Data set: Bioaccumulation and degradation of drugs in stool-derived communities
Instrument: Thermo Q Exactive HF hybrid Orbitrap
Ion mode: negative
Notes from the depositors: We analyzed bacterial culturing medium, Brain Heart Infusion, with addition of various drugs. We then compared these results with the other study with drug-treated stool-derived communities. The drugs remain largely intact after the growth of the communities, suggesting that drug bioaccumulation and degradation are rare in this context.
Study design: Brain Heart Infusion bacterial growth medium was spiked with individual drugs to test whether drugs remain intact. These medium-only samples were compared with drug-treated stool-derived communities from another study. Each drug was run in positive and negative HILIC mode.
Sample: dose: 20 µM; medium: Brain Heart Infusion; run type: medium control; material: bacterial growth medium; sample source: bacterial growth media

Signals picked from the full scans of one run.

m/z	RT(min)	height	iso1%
465.933	2.33	4.0e5	-
549.895	2.33	3.3e5	-
716.691	2.33	3.1e5	-
718.688	2.33	2.4e5	-
176.092	2.33	2.3e5	-
538.738	2.33	2.1e5	-
211.082	2.33	1.7e5	-
717.818	2.33	1.7e5	-
279.084	2.33	1.5e5	-
800.652	2.33	1.4e5	-
540.735	2.33	1.4e5	-
243.062	2.33	4.3e5	-
200.067	2.33	4.0e5	-
429.218	2.33	3.6e5	29
170.057	2.33	2.6e5	-
224.115	2.33	2.5e5	-
634.726	2.33	2.2e5	-
439.220	2.33	1.8e5	-
456.774	2.33	1.3e5	-
622.699	2.33	1.3e5	-
197.066	2.34	7.8e5	9
468.148	2.34	1.9e5	-
318.157	2.35	8.1e5	-
332.165	2.35	4.0e5	22
364.163	2.35	3.1e5	-
196.947	2.35	2.7e5	-
389.194	2.35	1.6e5	-
311.102	2.36	9.2e5	12
310.151	2.36	6.8e5	-
293.151	2.36	6.3e5	22
333.178	2.36	6.2e5	-
287.173	2.36	4.8e5	-
237.099	2.36	3.5e5	-
395.063	2.36	1.6e5	-
498.203	2.36	1.4e5	-
358.851	2.36	1.2e5	-
210.125	2.36	8.0e5	-
190.928	2.36	6.9e5	-
101.024	2.37	6.4e5	-
357.215	2.37	4.9e5	-
185.045	2.37	4.1e5	-
491.194	2.37	3.8e5	-
362.175	2.37	3.0e5	-
331.207	2.37	2.6e5	-
424.122	2.37	2.1e5	-
228.137	2.37	2.1e5	-
421.222	2.37	1.8e5	-
243.146	2.37	1.7e5	-
359.979	2.37	1.7e5	-
279.099	2.37	1.7e5	-
232.119	2.37	1.6e5	-
687.421	2.37	1.5e5	40
239.078	2.37	1.3e5	-
323.149	2.37	1.3e5	-
165.022	2.37	1.3e5	-
113.024	2.38	1.3e6	7
265.989	2.38	1.2e6	-
527.248	2.38	1.1e6	23
71.013	2.38	8.3e5	-
361.107	2.38	6.9e5	-
229.083	2.38	6.7e5	-
210.088	2.38	6.2e5	-
360.131	2.38	5.5e5	-
364.188	2.38	5.3e5	19
448.230	2.38	4.8e5	-
406.105	2.38	4.6e5	14
201.088	2.38	4.6e5	-
61.987	2.38	4.6e5	-
336.170	2.38	4.6e5	-
360.099	2.38	4.5e5	-
480.257	2.38	4.4e5	-
401.241	2.38	4.3e5	-
348.160	2.38	4.2e5	32
146.938	2.38	4.1e5	-
180.899	2.38	3.8e5	-
537.305	2.38	3.3e5	28
334.178	2.38	3.2e5	-
267.986	2.38	3.2e5	-
128.071	2.38	3.1e5	-
274.023	2.38	3.1e5	-
275.089	2.38	3.0e5	-
272.125	2.38	2.7e5	-
284.071	2.38	2.6e5	-
317.021	2.38	2.6e5	-
194.012	2.38	2.4e5	-
389.182	2.38	2.3e5	-
454.267	2.38	2.3e5	-
149.045	2.38	2.1e5	-
94.994	2.38	2.1e5	-
492.257	2.38	2.0e5	-
415.256	2.38	2.0e5	-
286.141	2.38	1.9e5	-
229.049	2.38	1.9e5	-
346.162	2.38	1.9e5	-
94.980	2.38	1.8e5	-
240.099	2.38	1.8e5	-
385.246	2.38	1.7e5	-
263.117	2.38	1.6e5	-
260.071	2.38	1.5e5	-
218.103	2.38	1.5e5	-
477.284	2.38	1.5e5	-
413.204	2.38	1.4e5	-
289.141	2.38	1.4e5	-
140.985	2.38	1.4e5	-
652.368	2.38	1.3e5	-
136.909	2.38	1.3e5	-
171.077	2.38	1.3e5	-
266.088	2.38	1.0e6	-
256.059	2.38	8.8e5	-
254.067	2.38	7.0e5	23
501.305	2.38	4.6e5	-
366.046	2.38	4.5e5	-
350.172	2.38	4.0e5	22
377.194	2.38	3.9e5	-
354.126	2.38	3.6e5	-
172.061	2.38	3.4e5	-
220.082	2.38	3.4e5	-
371.230	2.38	2.7e5	-
615.316	2.38	2.7e5	-
311.109	2.38	2.7e5	-
356.138	2.38	2.6e5	-
352.165	2.38	2.5e5	-
258.057	2.38	2.2e5	-
174.077	2.38	2.1e5	-
235.072	2.38	1.9e5	-
399.188	2.38	1.8e5	-
245.096	2.38	1.8e5	-
440.252	2.38	1.7e5	-
461.241	2.38	1.5e5	-
334.076	2.38	1.5e5	-
192.066	2.38	1.3e5	-
472.278	2.38	1.2e5	-
427.176	2.39	1.4e6	17
174.040	2.39	1.1e6	7
296.099	2.39	8.7e5	-
551.284	2.39	8.6e5	27
279.135	2.39	8.1e5	18
545.283	2.39	7.4e5	18
356.183	2.39	6.4e5	-
189.040	2.39	5.6e5	-
364.128	2.39	5.4e5	-
201.124	2.39	5.2e5	-
819.427	2.39	5.0e5	45
387.150	2.39	4.5e5	18
283.069	2.39	3.8e5	-
395.167	2.39	3.2e5	-
324.193	2.39	3.0e5	-
313.114	2.39	2.7e5	-
427.256	2.39	2.4e5	-
211.072	2.39	2.0e5	-
74.024	2.39	1.7e5	-
366.125	2.39	1.7e5	-
277.071	2.39	1.6e5	-
429.272	2.39	1.4e5	-
147.066	2.39	1.4e5	-
275.010	2.39	1.4e5	-
452.215	2.39	1.3e5	-
344.219	2.40	1.3e6	18
393.200	2.40	5.2e5	-
241.094	2.40	4.7e5	-
399.164	2.40	3.9e5	-
298.177	2.40	3.1e5	-
453.236	2.40	2.6e5	-
119.028	2.40	1.7e5	-
264.055	2.40	1.3e5	-
226.131	2.41	6.1e5	-
367.155	2.41	2.9e5	-
514.325	2.41	2.3e5	-
420.236	2.41	2.0e5	-
525.305	2.41	1.9e5	-
633.326	2.41	4.4e5	32
534.297	2.41	3.9e5	-
137.986	2.41	2.0e5	-
253.119	2.41	1.3e5	-
573.362	2.42	1.3e6	32
502.325	2.42	1.0e6	28
188.056	2.42	8.7e5	10
728.346	2.42	8.6e5	46
335.183	2.42	4.5e5	-
157.061	2.42	3.3e5	-
431.287	2.42	3.3e5	-
417.199	2.42	3.2e5	-
368.120	2.42	2.1e5	-
329.133	2.42	2.0e5	-
100.003	2.42	1.8e5	-
71.544	2.42	1.5e5	-
71.545	2.42	1.4e5	-
310.078	2.43	8.7e5	12
219.044	2.43	8.4e5	-
349.173	2.43	3.1e5	-
447.246	2.43	2.6e5	-
399.108	2.43	2.3e5	-
337.126	2.43	1.8e5	-
374.087	2.43	1.8e5	-
369.215	2.43	1.6e5	-
202.997	2.43	1.5e5	-
251.117	2.43	1.3e5	-
387.225	2.44	8.8e5	24
146.045	2.44	8.1e5	-
202.072	2.44	6.8e5	-
241.083	2.44	3.9e5	-
201.051	2.44	3.3e5	-
370.137	2.44	2.8e5	-
513.304	2.44	2.2e5	-
126.055	2.44	2.2e5	-
326.109	2.44	2.1e5	-
421.147	2.44	1.7e5	-
140.071	2.44	1.4e5	-
159.029	2.44	1.3e5	-
328.107	2.44	1.1e6	18
448.230	2.44	7.7e5	16
71.013	2.44	7.7e5	-
355.162	2.44	6.5e5	14
100.933	2.44	6.2e5	-
301.141	2.44	6.0e5	15
293.974	2.44	5.4e5	-
343.199	2.44	3.8e5	24
516.250	2.44	3.0e5	-
369.178	2.44	3.0e5	-
273.088	2.44	2.9e5	-
237.099	2.44	2.7e5	-
274.120	2.44	2.5e5	-
471.282	2.44	2.4e5	-
397.020	2.44	2.2e5	-
243.099	2.44	2.0e5	-
284.045	2.44	2.0e5	-
469.231	2.44	1.5e5	-
185.093	2.44	1.5e5	-
413.241	2.44	1.5e5	-
212.056	2.44	1.4e5	-
283.945	2.44	1.3e5	-
100.040	2.44	1.2e5	-
68.995	2.45	1.1e6	-
287.125	2.45	1.0e6	13
61.987	2.45	8.1e5	-
259.049	2.45	8.0e5	-
277.119	2.45	7.5e5	15
302.136	2.45	6.5e5	14
232.931	2.45	5.3e5	27
78.985	2.45	5.1e5	-
176.002	2.45	3.9e5	-
335.073	2.45	3.7e5	-
156.093	2.45	3.6e5	-
98.024	2.45	3.3e5	-
334.977	2.45	3.3e5	-
147.029	2.45	3.3e5	-
229.937	2.45	3.2e5	-
351.060	2.45	3.2e5	-
158.045	2.45	2.8e5	-
617.276	2.45	2.4e5	-
367.106	2.45	2.3e5	-
218.067	2.45	2.2e5	-
442.267	2.45	2.1e5	-
144.066	2.45	2.1e5	-
345.131	2.45	2.0e5	-
287.968	2.45	1.9e5	-
230.966	2.45	1.8e5	-
793.412	2.45	1.8e5	-
294.084	2.45	1.8e5	-
401.241	2.45	1.8e5	-
70.029	2.45	1.7e5	-
356.066	2.45	1.7e5	-
391.139	2.45	1.3e5	-
273.109	2.45	1.3e5	-
338.111	2.45	1.3e5	-
415.172	2.46	1.5e6	18
187.941	2.46	1.1e6	-
231.098	2.46	1.1e6	8
187.072	2.46	1.0e6	-
242.052	2.46	8.3e5	9
756.395	2.46	8.1e5	44
445.183	2.46	7.7e5	16
366.180	2.46	7.6e5	15
332.998	2.46	5.2e5	-
294.053	2.46	3.4e5	-
257.114	2.46	3.4e5	-
219.077	2.46	2.6e5	-
274.093	2.46	2.4e5	-
201.088	2.46	2.4e5	-
243.062	2.46	2.3e5	-
96.969	2.46	2.2e5	-
409.246	2.46	2.1e5	33
429.199	2.46	2.1e5	-
157.025	2.46	1.7e5	-
267.010	2.46	1.6e5	-
303.989	2.46	1.5e5	-
387.061	2.46	1.5e5	-
249.019	2.46	1.5e5	-
510.267	2.46	5.3e5	26
272.162	2.46	5.2e5	-
363.178	2.46	3.1e5	-
272.024	2.46	1.9e5	-
175.024	2.46	1.7e5	-
233.930	2.46	1.6e5	-
246.062	2.46	1.5e5	-
301.177	2.46	1.5e5	-
367.136	2.46	1.4e5	-
392.183	2.46	1.4e5	-
142.050	2.47	1.1e6	6
279.135	2.47	7.4e5	13
322.115	2.47	6.0e5	-
376.188	2.47	3.9e5	-
114.933	2.47	2.6e5	-
459.199	2.47	2.3e5	-
323.102	2.47	2.1e5	-
364.011	2.47	2.1e5	-
217.083	2.47	2.0e5	-
194.905	2.47	1.9e5	-
470.262	2.47	1.9e5	-
501.200	2.47	1.8e5	-
316.115	2.47	1.6e5	-
171.910	2.47	1.4e5	-
365.120	2.48	6.6e5	-
201.957	2.48	6.5e5	-
409.147	2.48	6.1e5	-
305.081	2.48	5.5e5	-
117.928	2.48	5.2e5	-
245.096	2.48	4.4e5	-
177.040	2.48	4.0e5	-
134.894	2.48	3.6e5	-
118.923	2.48	2.8e5	-
144.077	2.48	2.7e5	-
314.136	2.48	1.9e5	-
278.981	2.48	1.5e5	-
118.926	2.48	1.3e5	-
393.188	2.49	1.2e6	-
401.157	2.49	5.7e5	-
297.071	2.49	4.3e5	-
284.162	2.49	3.6e5	-
260.104	2.49	2.8e5	-
444.247	2.49	2.8e5	-
88.039	2.49	2.5e5	-
224.067	2.49	2.4e5	-
333.131	2.49	2.3e5	-
425.160	2.49	2.2e5	-
170.045	2.49	2.1e5	-
657.326	2.49	1.8e5	35
235.926	2.49	1.3e5	-
99.925	2.49	7.0e5	-
129.936	2.49	6.7e5	-
187.022	2.49	4.9e5	-
179.099	2.49	2.9e5	-
174.926	2.49	2.7e5	-
252.099	2.49	2.4e5	-
261.979	2.49	1.8e5	-
162.048	2.49	1.4e5	-
171.931	2.49	1.3e5	-
116.920	2.50	9.1e5	12
101.933	2.50	7.5e5	-
145.923	2.50	4.8e5	11
98.938	2.50	4.0e5	-
266.088	2.50	2.8e5	-
117.918	2.50	2.7e5	-
142.928	2.50	2.1e5	-
102.931	2.50	2.0e5	-
146.921	2.50	1.5e5	-
113.925	2.51	4.5e5	-
269.112	2.51	6.1e5	-
860.849	2.51	5.1e5	-
102.956	2.51	2.8e5	-
289.081	2.51	2.8e5	-
523.253	2.51	2.6e5	31
337.100	2.51	2.2e5	-
248.054	2.52	1.3e6	12
316.042	2.52	9.4e5	18
267.060	2.52	8.8e5	-
690.880	2.52	4.4e5	15
384.029	2.52	4.0e5	-
335.048	2.52	3.6e5	-
452.017	2.52	2.3e5	-
894.843	2.52	2.0e5	-
403.035	2.52	1.9e5	-
212.115	2.52	1.6e5	-
113.323	2.52	1.3e5	-
792.862	2.53	9.5e5	15
758.868	2.53	4.3e5	19
826.856	2.53	3.4e5	-
622.892	2.53	2.2e5	-
759.370	2.53	1.7e5	48
725.376	2.53	1.5e5	118
62.240	2.53	1.3e5	-
184.059	2.53	4.3e5	-
160.061	2.54	1.2e6	-
323.084	2.54	8.2e5	-
114.989	2.54	7.9e5	-
299.123	2.54	5.3e5	-
285.107	2.54	4.6e5	-
391.072	2.54	3.5e5	-
316.188	2.54	3.2e5	-
228.049	2.54	2.3e5	-
495.190	2.54	2.0e5	-
360.128	2.54	1.9e5	-
287.068	2.54	1.8e5	-
367.110	2.54	1.8e5	-
489.236	2.54	1.7e5	-
84.990	2.54	1.7e5	-
353.095	2.54	1.6e5	-
459.059	2.54	1.5e5	-
156.077	2.54	1.5e5	-
172.007	2.54	1.4e5	-
